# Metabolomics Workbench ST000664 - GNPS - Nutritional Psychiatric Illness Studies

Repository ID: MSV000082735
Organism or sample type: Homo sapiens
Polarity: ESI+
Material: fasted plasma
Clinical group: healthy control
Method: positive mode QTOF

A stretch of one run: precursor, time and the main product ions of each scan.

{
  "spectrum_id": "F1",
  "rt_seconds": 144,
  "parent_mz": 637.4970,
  "mass": [59.0616, 124.9997, 184.0747, 185.0781, 265.1962, 321.2537, 359.2175, 411.1754, 443.2267, 469.3078, 495.1585, 525.3514, 525.3728, 577.3718, 577.4515, 581.4259, 617.4842, 637.4960],
  "intensity": [1, 1, 2, 1, 2, 3, 1, 1, 1, 3, 1, 1, 6, 1, 2, 11, 4, 100]
}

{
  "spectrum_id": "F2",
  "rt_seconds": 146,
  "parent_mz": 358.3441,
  "mass": [59.0627, 165.0695, 228.0868, 229.0371, 247.0467, 256.9638, 341.0938, 358.3438],
  "intensity": [65, 3, 3, 4, 4, 19, 100, 41]
}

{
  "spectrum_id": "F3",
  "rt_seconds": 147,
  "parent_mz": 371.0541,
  "mass": [59.0624, 116.9682, 118.9814, 129.0588, 195.0366, 237.0855, 266.9969, 268.2610, 268.9465, 293.0055, 295.0114, 310.9973, 328.9971, 329.0187, 353.0435, 355.0773, 371.0530],
  "intensity": [21, 33, 3, 2, 80, 3, 5, 4, 12, 10, 7, 16, 6, 12, 8, 7, 100]
}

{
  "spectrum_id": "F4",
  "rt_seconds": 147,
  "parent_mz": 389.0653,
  "mass": [116.9678, 134.9788, 195.0358, 371.0538, 389.0640],
  "intensity": [27, 4, 100, 19, 7]
}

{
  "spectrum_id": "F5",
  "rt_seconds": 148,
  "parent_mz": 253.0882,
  "mass": [59.0631, 116.9683, 134.9785, 195.0367, 253.0896],
  "intensity": [42, 64, 5, 100, 9]
}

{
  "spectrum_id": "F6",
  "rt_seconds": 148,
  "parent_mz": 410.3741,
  "mass": [59.0624, 71.0898, 113.1343, 115.0771, 149.0237, 167.0355, 217.0220, 261.1480, 328.2267, 374.3092, 375.2067, 375.2901, 393.2291, 393.3206, 410.3761],
  "intensity": [55, 3, 6, 5, 59, 7, 4, 18, 3, 2, 6, 2, 29, 7, 100]
}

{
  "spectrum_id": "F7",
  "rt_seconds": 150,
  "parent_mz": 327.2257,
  "mass": [59.0661, 77.0380, 98.9848, 151.0542, 152.0552, 152.0628, 153.0743, 171.0866, 174.9918, 175.0160, 187.0275, 215.0300, 228.0937, 233.0353, 251.0410, 327.2269],
  "intensity": [2, 2, 2, 3, 1, 5, 3, 4, 2, 2, 2, 12, 3, 11, 4, 100]
}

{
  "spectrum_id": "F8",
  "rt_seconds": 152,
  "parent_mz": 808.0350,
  "mass": [341.3031, 487.2788, 546.3066, 546.3525, 614.1862, 808.0264],
  "intensity": [3, 28, 4, 100, 3, 25]
}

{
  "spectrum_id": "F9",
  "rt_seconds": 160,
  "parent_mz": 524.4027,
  "mass": [86.0977, 104.1081, 124.9999, 184.0739, 341.3055, 506.3609, 522.6935],
  "intensity": [4, 24, 5, 100, 7, 43, 4]
}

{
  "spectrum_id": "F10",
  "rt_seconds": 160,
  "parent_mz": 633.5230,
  "mass": [59.0631, 219.1829, 299.1462, 337.1967, 353.1919, 355.2154, 355.2314, 373.2348, 473.2977, 498.1432, 513.3333, 573.2355, 573.3774, 603.1818, 616.1902, 633.5183],
  "intensity": [14, 2, 2, 4, 4, 1, 1, 6, 3, 4, 1, 2, 2, 3, 3, 100]
}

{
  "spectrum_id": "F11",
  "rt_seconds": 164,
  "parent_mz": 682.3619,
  "mass": [393.0869, 525.1797, 581.2410, 637.3037, 682.3636],
  "intensity": [1, 3, 10, 20, 100]
}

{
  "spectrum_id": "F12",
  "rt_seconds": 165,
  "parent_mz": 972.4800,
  "mass": [581.2411, 637.3018, 654.3304, 972.4770],
  "intensity": [16, 100, 24, 19]
}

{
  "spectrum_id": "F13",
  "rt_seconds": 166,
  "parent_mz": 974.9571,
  "mass": [525.1753, 581.2380, 637.3054, 638.3112, 639.3076, 640.3242, 654.3274, 655.3400, 659.2830, 966.4325, 974.9583],
  "intensity": [4, 16, 100, 9, 11, 3, 18, 3, 85, 3, 70]
}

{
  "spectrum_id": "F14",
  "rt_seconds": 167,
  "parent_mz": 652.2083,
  "mass": [59.0618, 184.0702, 547.3396, 592.2451, 635.3032],
  "intensity": [12, 100, 36, 13, 52]
}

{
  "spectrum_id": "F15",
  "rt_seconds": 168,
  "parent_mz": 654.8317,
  "mass": [337.0246, 393.0866, 525.1802, 581.2430, 582.2472, 637.3060, 638.3096],
  "intensity": [5, 4, 15, 50, 9, 100, 26]
}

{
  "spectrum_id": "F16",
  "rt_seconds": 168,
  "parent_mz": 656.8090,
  "mass": [525.1804, 526.1821, 527.1922, 581.2413, 582.2409, 583.2468, 584.2596, 637.3057, 639.3120, 640.3150, 654.3331, 656.8090],
  "intensity": [4, 3, 9, 14, 10, 45, 3, 35, 100, 13, 3, 10]
}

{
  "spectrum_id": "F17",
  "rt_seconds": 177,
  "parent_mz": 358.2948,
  "mass": [87.0456, 152.0592, 212.2360, 214.9535, 238.2578, 256.2578, 256.9694, 272.2585, 298.2726, 341.0927, 358.2947],
  "intensity": [9, 1, 4, 1, 1, 2, 3, 1, 15, 19, 100]
}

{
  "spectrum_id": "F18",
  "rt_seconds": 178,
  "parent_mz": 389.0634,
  "mass": [116.9681, 134.9778, 152.9887, 195.0356, 371.0553, 389.0588],
  "intensity": [29, 4, 3, 100, 27, 6]
}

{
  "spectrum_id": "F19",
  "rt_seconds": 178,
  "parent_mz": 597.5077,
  "mass": [59.0651, 165.1634, 179.1810, 263.2372, 279.2406, 281.2449, 299.2468, 317.2691, 455.1303, 526.4681, 539.3938, 544.4798, 561.4766, 562.4882, 579.4925, 580.1497, 580.5023, 597.5046],
  "intensity": [13, 9, 10, 39, 9, 81, 12, 37, 17, 64, 12, 21, 9, 100, 77, 9, 35, 61]
}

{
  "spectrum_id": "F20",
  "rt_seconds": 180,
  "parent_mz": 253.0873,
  "mass": [59.0629, 116.9683, 134.9785, 195.0365, 253.0912],
  "intensity": [37, 57, 5, 100, 13]
}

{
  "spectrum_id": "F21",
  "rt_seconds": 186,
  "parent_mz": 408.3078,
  "mass": [81.0197, 94.0266, 149.0213, 150.0880, 164.1031, 178.1200, 192.1347, 206.1504, 220.1711, 221.1744, 222.1807, 248.1618, 250.1774, 266.1714, 362.3046, 391.3391, 406.2911, 408.3077],
  "intensity": [9, 6, 7, 5, 6, 6, 6, 9, 5, 58, 6, 7, 100, 34, 21, 6, 23, 79]
}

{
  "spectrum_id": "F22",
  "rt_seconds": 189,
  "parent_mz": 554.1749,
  "mass": [73.0486, 207.0316, 223.0628, 225.0457, 267.0001, 281.0502, 285.0121, 297.0871, 341.0175, 355.0712, 371.1013, 429.0894, 445.1197, 519.1232, 519.1382, 554.1741],
  "intensity": [3, 9, 30, 5, 19, 19, 3, 9, 3, 66, 100, 4, 5, 4, 4, 16]
}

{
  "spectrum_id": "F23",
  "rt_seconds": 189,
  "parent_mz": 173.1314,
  "mass": [55.0568, 67.0550, 69.9594, 113.9471, 113.9541, 115.0541, 117.0675, 131.0875, 131.9593, 136.9529, 145.1000, 154.9772, 173.1346],
  "intensity": [4, 4, 8, 16, 8, 37, 42, 92, 6, 23, 35, 36, 100]
}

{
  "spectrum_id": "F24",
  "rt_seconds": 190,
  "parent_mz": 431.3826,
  "mass": [59.0602, 116.9667, 173.1363, 175.1496, 195.0371, 237.0829, 244.1889, 431.3817],
  "intensity": [4, 21, 5, 6, 67, 100, 21, 46]
}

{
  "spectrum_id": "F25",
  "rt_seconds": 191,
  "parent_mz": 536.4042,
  "mass": [104.1027, 104.1099, 104.1200, 184.0670, 281.0382, 281.0622, 299.0619, 347.9205, 415.0322, 519.1279, 519.1498, 536.4025],
  "intensity": [1, 3, 3, 6, 7, 31, 17, 8, 3, 3, 5, 100]
}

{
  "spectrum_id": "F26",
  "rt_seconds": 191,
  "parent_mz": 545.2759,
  "mass": [91.0566, 152.9780, 165.0345, 183.0403, 229.0046, 240.0845, 272.0599, 379.1084, 435.1716, 545.2710],
  "intensity": [8, 8, 6, 7, 47, 10, 41, 7, 100, 43]
}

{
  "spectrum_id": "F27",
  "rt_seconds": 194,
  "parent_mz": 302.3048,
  "mass": [122.0810, 249.1474, 249.1897, 285.2127, 285.2711, 302.3035],
  "intensity": [4, 10, 5, 3, 6, 100]
}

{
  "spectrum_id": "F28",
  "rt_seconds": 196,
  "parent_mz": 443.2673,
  "mass": [309.2101, 323.2239, 324.2268, 327.2186, 341.2325, 383.2471, 443.2651],
  "intensity": [30, 100, 4, 5, 29, 27, 38]
}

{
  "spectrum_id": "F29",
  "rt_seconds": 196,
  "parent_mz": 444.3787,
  "mass": [59.0627, 100.1111, 309.2054, 310.2120, 323.2217, 324.2296, 327.2185, 328.2186, 328.2398, 341.2292, 341.2470, 342.2423, 383.2510, 384.2501, 402.2494, 427.3057, 444.3804],
  "intensity": [16, 7, 6, 39, 18, 100, 3, 6, 4, 7, 4, 30, 4, 29, 7, 5, 30]
}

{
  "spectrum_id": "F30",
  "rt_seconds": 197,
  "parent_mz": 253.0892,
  "mass": [59.0627, 116.9677, 134.9776, 195.0365, 253.0905],
  "intensity": [40, 58, 6, 100, 11]
}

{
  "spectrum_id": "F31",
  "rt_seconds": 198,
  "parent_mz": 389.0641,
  "mass": [116.9677, 134.9778, 195.0358, 329.2424, 371.0549, 389.0666],
  "intensity": [27, 3, 100, 9, 20, 7]
}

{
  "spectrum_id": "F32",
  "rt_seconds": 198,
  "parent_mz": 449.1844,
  "mass": [83.0489, 104.9904, 117.0110, 147.0238, 165.0280, 179.0522, 195.0314, 215.0828, 243.0203, 243.0304, 307.2712, 361.0968, 367.2824, 389.2644, 449.1805],
  "intensity": [7, 10, 12, 13, 4, 9, 4, 5, 41, 8, 3, 5, 100, 35, 87]
}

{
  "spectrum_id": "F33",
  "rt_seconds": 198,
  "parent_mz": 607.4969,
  "mass": [323.2270, 341.2387, 367.2726, 413.2650, 607.4929],
  "intensity": [100, 32, 4, 4, 76]
}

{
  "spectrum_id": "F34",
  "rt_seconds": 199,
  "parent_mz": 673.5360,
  "mass": [329.2428, 367.2832, 389.2687, 673.5284],
  "intensity": [100, 16, 4, 64]
}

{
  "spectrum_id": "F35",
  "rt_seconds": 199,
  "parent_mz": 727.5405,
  "mass": [309.2114, 323.2253, 327.2253, 341.2354, 383.2480, 443.2688, 607.4826, 607.5021, 667.5154, 685.5293, 727.5345],
  "intensity": [17, 18, 5, 7, 8, 22, 5, 13, 100, 4, 4]
}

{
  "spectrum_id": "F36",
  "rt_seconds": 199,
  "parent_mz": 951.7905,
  "mass": [323.2216, 607.5000, 667.5186, 891.7634, 951.7804],
  "intensity": [4, 11, 100, 12, 23]
}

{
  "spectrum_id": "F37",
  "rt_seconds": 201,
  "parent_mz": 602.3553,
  "mass": [81.0197, 166.0220, 217.0184, 219.1745, 220.1717, 221.1756, 249.1692, 250.1775, 266.1727, 294.1698, 362.3032, 384.1873, 408.3082, 481.2074, 482.2188, 500.2216, 542.2130, 602.3535],
  "intensity": [1, 2, 10, 3, 1, 6, 1, 6, 3, 1, 2, 2, 12, 1, 2, 1, 1, 100]
}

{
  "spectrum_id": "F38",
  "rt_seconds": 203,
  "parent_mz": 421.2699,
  "mass": [59.0594, 113.0034, 146.9826, 169.0252, 195.0430, 256.9909, 257.0060, 275.0119, 314.0032, 376.2565, 421.2708],
  "intensity": [3, 22, 7, 100, 10, 10, 11, 7, 5, 16, 54]
}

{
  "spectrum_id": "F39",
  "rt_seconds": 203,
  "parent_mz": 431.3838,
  "mass": [116.9688, 134.9802, 161.0367, 175.1488, 181.1655, 193.1557, 195.0356, 198.1861, 209.1525, 211.1669, 228.1961, 237.0832, 244.1872, 244.2430, 431.3820],
  "intensity": [19, 6, 7, 4, 4, 5, 79, 4, 7, 5, 12, 100, 10, 4, 83]
}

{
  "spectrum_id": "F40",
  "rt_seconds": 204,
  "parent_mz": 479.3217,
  "mass": [59.0627, 116.9730, 172.1151, 195.0361, 240.0905, 314.9824, 315.0294, 323.2272, 341.2378, 383.2516, 419.2380, 461.3753, 461.3945, 479.3232],
  "intensity": [58, 2, 2, 8, 2, 2, 3, 6, 2, 4, 2, 7, 2, 100]
}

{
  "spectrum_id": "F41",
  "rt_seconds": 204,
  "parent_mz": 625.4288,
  "mass": [165.0939, 195.0373, 217.0160, 219.1799, 237.0801, 431.1186, 521.2075, 521.2446, 563.1311, 563.1971, 625.4325],
  "intensity": [2, 10, 1, 3, 13, 14, 11, 3, 6, 7, 100]
}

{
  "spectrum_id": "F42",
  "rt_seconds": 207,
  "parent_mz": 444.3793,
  "mass": [59.0627, 324.2299, 444.3786],
  "intensity": [76, 6, 100]
}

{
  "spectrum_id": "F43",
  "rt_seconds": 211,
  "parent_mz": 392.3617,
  "mass": [59.0628, 71.0903, 113.1345, 149.0228, 150.0261, 167.0333, 256.2602, 279.1590, 351.3046, 375.3219],
  "intensity": [63, 4, 4, 100, 52, 15, 16, 4, 4, 7]
}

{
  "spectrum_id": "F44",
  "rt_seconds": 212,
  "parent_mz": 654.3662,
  "mass": [353.1862, 581.2748, 637.3369, 654.3650],
  "intensity": [6, 15, 100, 13]
}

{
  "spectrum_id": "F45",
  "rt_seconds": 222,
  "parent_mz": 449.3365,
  "mass": [59.0625, 243.0140, 254.9952, 279.2318, 359.2026, 387.0916, 417.1524, 449.3359],
  "intensity": [89, 7, 3, 5, 4, 3, 5, 100]
}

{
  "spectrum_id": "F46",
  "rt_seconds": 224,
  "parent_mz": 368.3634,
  "mass": [59.0629, 149.0248, 221.0814, 310.3172, 333.2742, 351.2215, 351.3337, 368.3607],
  "intensity": [100, 8, 4, 4, 4, 3, 5, 41]
}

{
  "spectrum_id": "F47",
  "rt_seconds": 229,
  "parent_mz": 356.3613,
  "mass": [59.0625, 133.0642, 161.0953, 249.1823, 253.1388, 339.1848, 339.2420, 339.3301, 356.3607],
  "intensity": [100, 4, 11, 13, 16, 9, 12, 12, 46]
}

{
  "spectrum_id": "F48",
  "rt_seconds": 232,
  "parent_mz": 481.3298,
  "mass": [167.0703, 168.0747, 169.0272, 195.0359, 224.0644, 256.9614, 282.0529, 297.0663, 327.2891, 338.9599, 356.0691, 421.2714, 428.3623, 446.3720, 463.3200, 464.1099, 464.3988, 481.3239],
  "intensity": [7, 9, 11, 20, 6, 6, 5, 8, 100, 6, 7, 36, 20, 51, 12, 5, 10, 32]
}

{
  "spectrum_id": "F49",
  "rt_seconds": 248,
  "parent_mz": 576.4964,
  "mass": [279.2326, 447.3452, 475.3785, 523.4501, 531.4269, 541.4570, 559.4702, 576.4944],
  "intensity": [61, 5, 3, 4, 5, 15, 100, 65]
}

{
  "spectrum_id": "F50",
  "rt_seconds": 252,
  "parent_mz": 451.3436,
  "mass": [59.0638, 60.0642, 60.0716, 226.9154, 304.8803, 390.9615, 434.3390, 451.3460],
  "intensity": [97, 16, 4, 9, 8, 18, 28, 100]
}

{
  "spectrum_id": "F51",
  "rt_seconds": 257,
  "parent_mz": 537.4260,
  "mass": [59.0627, 195.0343, 224.1747, 281.0546, 282.0516, 342.0105, 433.2947, 457.8175, 477.0937, 477.3270, 520.1503, 537.4254],
  "intensity": [28, 4, 1, 1, 7, 2, 2, 1, 2, 3, 2, 100]
}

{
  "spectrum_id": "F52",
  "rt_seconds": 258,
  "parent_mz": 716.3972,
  "mass": [119.0864, 285.1713, 395.2067, 405.2056, 411.2093, 413.2194, 419.1881, 431.2202, 431.2465, 539.2866, 547.2854, 563.2778, 563.2947, 565.3042, 656.1517, 699.3651, 699.3961, 699.4249],
  "intensity": [29, 11, 8, 6, 4, 15, 6, 24, 4, 11, 15, 21, 16, 49, 5, 100, 8, 5]
}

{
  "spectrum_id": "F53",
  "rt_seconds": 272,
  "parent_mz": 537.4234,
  "mass": [59.0621, 195.0384, 239.0013, 240.2291, 281.0507, 282.0418, 282.0531, 326.9701, 416.0278, 457.3549, 504.1154, 520.1390, 537.4254],
  "intensity": [20, 6, 1, 1, 3, 1, 7, 1, 1, 2, 2, 5, 100]
}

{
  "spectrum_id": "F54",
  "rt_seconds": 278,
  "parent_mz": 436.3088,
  "mass": [137.0622, 149.0242, 348.2708, 374.2686, 376.2875, 390.3460, 391.2918, 394.2982, 419.3167, 436.3097],
  "intensity": [2, 2, 2, 8, 63, 2, 2, 17, 2, 100]
}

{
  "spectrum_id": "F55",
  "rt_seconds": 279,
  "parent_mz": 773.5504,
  "mass": [184.0726, 185.0752, 376.2913, 394.2791, 435.3420, 435.3630, 435.4070, 436.3107, 454.3177, 475.2710, 632.4950, 711.4629, 773.5456],
  "intensity": [14, 4, 6, 4, 3, 4, 4, 84, 4, 3, 3, 6, 100]
}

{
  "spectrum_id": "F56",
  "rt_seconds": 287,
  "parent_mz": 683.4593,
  "mass": [336.1754, 454.1264, 500.4485, 510.1863, 511.1906, 566.2487, 567.2500, 621.3098, 622.3094, 623.3158, 624.4341, 683.4562],
  "intensity": [3, 4, 4, 10, 14, 9, 17, 4, 25, 100, 5, 5]
}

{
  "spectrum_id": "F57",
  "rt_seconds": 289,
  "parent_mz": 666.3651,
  "mass": [453.1219, 509.1836, 565.2466, 621.3085, 666.3669],
  "intensity": [3, 11, 9, 100, 100]
}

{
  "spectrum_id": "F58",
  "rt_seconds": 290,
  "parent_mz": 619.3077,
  "mass": [184.0802, 619.3152],
  "intensity": [27, 100]
}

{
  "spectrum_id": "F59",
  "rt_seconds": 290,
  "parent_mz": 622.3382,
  "mass": [215.1427, 223.0530, 224.0561, 271.2064, 272.2091, 279.1155, 280.1181, 335.1769, 336.1808, 397.0612, 398.0644, 434.1565, 453.1228, 454.1254, 509.1844, 510.1880, 565.2438, 566.2500],
  "intensity": [4, 19, 9, 9, 11, 15, 12, 13, 17, 4, 5, 6, 14, 29, 37, 100, 14, 74]
}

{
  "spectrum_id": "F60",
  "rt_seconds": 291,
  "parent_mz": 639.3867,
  "mass": [223.0526, 224.0556, 271.2062, 272.2092, 279.1148, 280.1178, 335.1772, 336.1810, 453.1213, 454.1254, 509.1833, 510.1865, 565.2457, 566.2482, 621.3085, 622.3094],
  "intensity": [6, 4, 5, 6, 7, 6, 8, 10, 8, 12, 20, 34, 9, 40, 7, 100]
}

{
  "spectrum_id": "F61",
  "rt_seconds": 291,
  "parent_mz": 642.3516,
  "mass": [272.2086, 279.1129, 453.1219, 454.1240, 509.1781, 510.1860, 511.1904, 512.1958, 513.1979, 566.2444, 568.2521, 569.2595, 622.3126, 624.3168, 625.3182, 642.3496],
  "intensity": [4, 4, 3, 5, 6, 12, 3, 12, 11, 6, 4, 9, 8, 5, 100, 13]
}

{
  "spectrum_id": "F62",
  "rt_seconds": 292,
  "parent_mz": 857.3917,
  "mass": [195.0374, 237.0832, 429.3702, 643.2857, 797.4355, 857.3858],
  "intensity": [20, 100, 3, 6, 5, 54]
}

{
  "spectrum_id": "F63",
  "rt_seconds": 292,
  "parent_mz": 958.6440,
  "mass": [338.3415, 509.1854, 565.2460, 621.3072, 958.6412],
  "intensity": [5, 7, 11, 100, 46]
}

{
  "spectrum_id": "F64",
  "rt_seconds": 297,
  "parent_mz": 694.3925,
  "mass": [74.0984, 184.0752, 407.2512, 579.5330, 621.3054, 694.3917],
  "intensity": [4, 5, 4, 100, 25, 45]
}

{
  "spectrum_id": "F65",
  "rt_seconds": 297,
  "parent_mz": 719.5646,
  "mass": [184.0734, 447.3349, 465.3432, 701.5562, 719.5659],
  "intensity": [44, 2, 17, 5, 100]
}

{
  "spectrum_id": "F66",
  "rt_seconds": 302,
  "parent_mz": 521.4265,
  "mass": [59.0627, 147.0200, 195.0358, 417.1571, 504.4076, 521.4308],
  "intensity": [28, 1, 3, 11, 1, 100]
}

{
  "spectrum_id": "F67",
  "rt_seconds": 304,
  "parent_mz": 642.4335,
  "mass": [105.0703, 385.2949, 505.3454, 625.4055, 642.4335],
  "intensity": [14, 6, 6, 100, 43]
}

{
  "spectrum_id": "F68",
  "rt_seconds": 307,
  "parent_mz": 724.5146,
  "mass": [100.1124, 146.9809, 184.0737, 239.2295, 415.1054, 446.4042, 446.4296, 541.4438, 662.3087, 665.4122, 683.2286, 689.4830, 707.4272, 724.5101],
  "intensity": [3, 2, 6, 2, 1, 1, 1, 5, 3, 5, 23, 1, 3, 100]
}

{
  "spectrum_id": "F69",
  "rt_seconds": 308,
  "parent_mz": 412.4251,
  "mass": [59.0626, 146.8755, 148.8913, 217.0166, 218.0184, 232.9710, 232.9885, 293.0009, 377.2188, 395.3895, 412.4280],
  "intensity": [100, 5, 10, 25, 20, 6, 10, 37, 5, 6, 73]
}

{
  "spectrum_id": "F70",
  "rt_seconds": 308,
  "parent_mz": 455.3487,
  "mass": [59.0635, 164.1096, 428.3867, 455.3439],
  "intensity": [1, 2, 4, 100]
}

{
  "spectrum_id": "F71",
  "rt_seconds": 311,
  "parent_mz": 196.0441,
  "mass": [88.9367, 89.9403, 92.9314, 113.9501, 114.9515, 115.9545, 116.9678, 117.9710, 134.9780, 135.9815, 154.9787],
  "intensity": [19, 3, 5, 5, 4, 7, 94, 100, 6, 6, 6]
}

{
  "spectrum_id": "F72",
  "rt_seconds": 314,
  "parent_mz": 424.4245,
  "mass": [59.0628, 89.0604, 133.0861, 134.9958, 149.0229, 177.1125, 230.2456, 239.1497, 336.1885, 364.2097, 366.3778, 406.2640, 406.3838, 407.3066, 407.3340, 407.3956, 424.4249],
  "intensity": [100, 8, 18, 3, 18, 5, 8, 53, 5, 3, 11, 6, 8, 13, 36, 8, 95]
}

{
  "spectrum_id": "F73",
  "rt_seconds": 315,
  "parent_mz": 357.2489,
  "mass": [67.0551, 86.0989, 91.0570, 118.9233, 136.9287, 162.9462, 180.9549, 184.0747, 222.0202, 236.2383, 240.0280, 240.0484, 253.1424, 264.2655, 294.2189, 340.3283, 348.2447, 357.2524],
  "intensity": [2, 3, 2, 4, 3, 30, 5, 6, 8, 11, 4, 3, 2, 6, 2, 3, 37, 100]
}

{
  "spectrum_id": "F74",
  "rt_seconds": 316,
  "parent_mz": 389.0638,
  "mass": [116.9677, 134.9789, 195.0364, 371.0555, 389.0640],
  "intensity": [23, 3, 100, 28, 9]
}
